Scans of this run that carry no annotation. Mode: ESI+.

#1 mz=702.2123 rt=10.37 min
strong (>30%): 184.073 355.067 371.102
medium (5-30%): 223.063 225.042 281.051 285.011 297.085 299.063 359.027 372.100 373.096 429.090 445.123

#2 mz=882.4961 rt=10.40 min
strong (>30%): 184.075 305.982 882.495
medium (5-30%): 146.982 284.003 303.980 306.980 369.168 579.532 627.543 760.612 878.561 879.587 880.551

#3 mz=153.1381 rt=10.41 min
strong (>30%): 153.139
medium (5-30%): 125.109 140.003
weak (<5%): 95.085 117.959 135.056

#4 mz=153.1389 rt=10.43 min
strong (>30%): 153.141
medium (5-30%): 126.085 127.084 133.932
weak (<5%): 125.110

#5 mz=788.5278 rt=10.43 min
strong (>30%): 184.073 786.597
medium (5-30%): 146.984 166.066 185.075 504.347 605.544 647.502 784.583 785.576
weak (<5%): 124.997 479.332 648.508 651.531

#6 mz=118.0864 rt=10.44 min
strong (>30%): 118.087
medium (5-30%): 113.027

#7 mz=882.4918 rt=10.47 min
strong (>30%): 184.074 305.981 882.490
medium (5-30%): 172.112 185.085 246.906 306.979 627.539 756.549 782.563 878.496 879.553 880.508 880.587

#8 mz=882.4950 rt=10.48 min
strong (>30%): 184.073 305.983 882.497
medium (5-30%): 146.983 284.001 306.978 695.519 760.621 793.471 861.517 879.569 880.478 880.531 880.594

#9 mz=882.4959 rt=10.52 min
strong (>30%): 305.981 882.499
medium (5-30%): 184.073 220.888 303.987 306.981 307.989 627.540 695.509 696.495 880.507
weak (<5%): 283.993 789.025 793.462

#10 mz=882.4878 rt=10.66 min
strong (>30%): 305.981
medium (5-30%): 86.095 184.072 283.999 303.986 305.947 306.982 307.977 578.517 613.481 695.507 696.492 879.491 880.509

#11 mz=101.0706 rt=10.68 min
strong (>30%): 101.071
medium (5-30%): 79.996 89.004 98.006
weak (<5%): 99.006

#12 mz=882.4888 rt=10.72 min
strong (>30%): 305.981 695.502 882.492
medium (5-30%): 184.074 303.981 306.983 307.989 311.230 465.238 509.199 696.505 879.564 880.510 880.586

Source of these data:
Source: Mus musculus
MS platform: Bruker impact HD (Q-TOF)
Study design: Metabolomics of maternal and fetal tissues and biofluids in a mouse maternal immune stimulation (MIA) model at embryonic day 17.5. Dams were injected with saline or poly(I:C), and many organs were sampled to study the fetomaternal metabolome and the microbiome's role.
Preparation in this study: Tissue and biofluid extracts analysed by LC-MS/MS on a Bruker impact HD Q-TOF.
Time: embryonic day 17.5
Data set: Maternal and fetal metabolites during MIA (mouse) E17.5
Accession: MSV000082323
